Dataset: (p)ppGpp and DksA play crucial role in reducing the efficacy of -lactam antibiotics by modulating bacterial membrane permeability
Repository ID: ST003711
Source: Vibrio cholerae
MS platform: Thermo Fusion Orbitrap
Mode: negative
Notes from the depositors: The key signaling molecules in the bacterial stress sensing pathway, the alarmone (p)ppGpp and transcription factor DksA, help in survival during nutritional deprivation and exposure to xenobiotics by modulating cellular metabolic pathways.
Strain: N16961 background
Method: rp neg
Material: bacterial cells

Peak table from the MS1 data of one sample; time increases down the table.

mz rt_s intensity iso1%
172.098 173 3.2e3 -
74.025 173 2.8e3 -
142.996 175 1.1e4 -
245.895 175 1.0e4 -
424.818 175 8.8e3 -
184.916 175 7.1e3 -
355.995 175 4.8e3 -
262.912 175 4.5e3 -
304.914 175 4.3e3 -
250.921 175 3.5e3 -
292.870 175 3.3e3 -
125.024 175 2.6e3 -
284.838 175 2.6e3 -
161.045 177 2.4e4 -
197.890 177 1.6e4 -
209.949 177 8.5e3 -
320.904 177 8.3e3 -
325.066 177 7.9e3 -
416.847 177 7.3e3 -
347.047 177 6.1e3 -
452.923 177 5.2e3 -
322.053 177 3.9e3 -
223.902 177 3.8e3 -
201.039 177 3.7e3 -
426.022 177 3.3e3 -
134.047 178 3.1e4 -
279.060 178 1.3e4 -
102.949 178 1.2e4 -
224.909 178 7.5e3 -
613.141 178 6.9e3 -
191.930 178 5.1e3 -
90.774 178 5.0e3 -
315.037 178 4.1e3 -
169.087 178 3.3e3 -
156.895 178 3.3e3 -
410.813 178 3.1e3 -
243.899 180 2.7e4 -
103.040 180 1.5e4 -
261.892 180 1.2e4 -
292.909 180 8.7e3 -
350.076 180 8.3e3 -
118.992 180 7.4e3 -
421.884 180 6.6e3 -
201.040 180 5.9e3 -
395.909 180 5.7e3 -
324.881 180 5.7e3 -
253.861 180 5.4e3 -
316.875 180 4.1e3 -
135.031 180 3.4e3 -
139.040 180 3.2e3 -
195.855 180 3.1e3 -
342.948 180 3.1e3 -
340.993 180 3.0e3 -
369.861 180 2.7e3 -
334.880 180 2.6e3 -
252.997 182 1.4e4 -
215.887 182 1.2e4 -
216.877 182 1.1e4 -
281.950 182 1.1e4 -
263.890 182 8.8e3 -
217.884 182 7.8e3 -
251.864 182 7.6e3 -
225.916 182 6.4e3 -
655.109 182 6.2e3 -
376.067 182 5.9e3 -
235.945 182 5.8e3 -
286.908 182 4.4e3 -
199.098 182 3.7e3 -
437.849 182 3.5e3 -
608.080 182 3.5e3 -
138.907 182 3.4e3 -
209.927 182 3.2e3 -
124.894 182 3.0e3 -
273.884 182 2.1e3 -
146.923 184 2.7e4 -
633.127 184 1.5e4 26
162.042 184 7.7e3 -
279.857 184 7.0e3 -
343.894 184 6.8e3 -
208.932 184 6.3e3 -
240.903 184 6.1e3 -
403.879 184 5.5e3 -
178.949 184 5.2e3 -
112.023 184 5.2e3 -
234.856 184 4.2e3 -
211.914 184 4.1e3 -
311.875 184 4.0e3 -
246.865 184 3.8e3 -
391.888 184 3.6e3 -
263.071 184 3.3e3 -
110.025 184 3.0e3 -
208.937 184 2.8e3 -
91.014 185 1.6e4 -
207.976 185 5.6e3 -
392.869 185 5.1e3 -
182.919 185 4.6e3 -
507.876 185 4.5e3 -
664.056 185 4.4e3 -
136.893 185 3.0e3 -
377.006 185 2.6e3 -
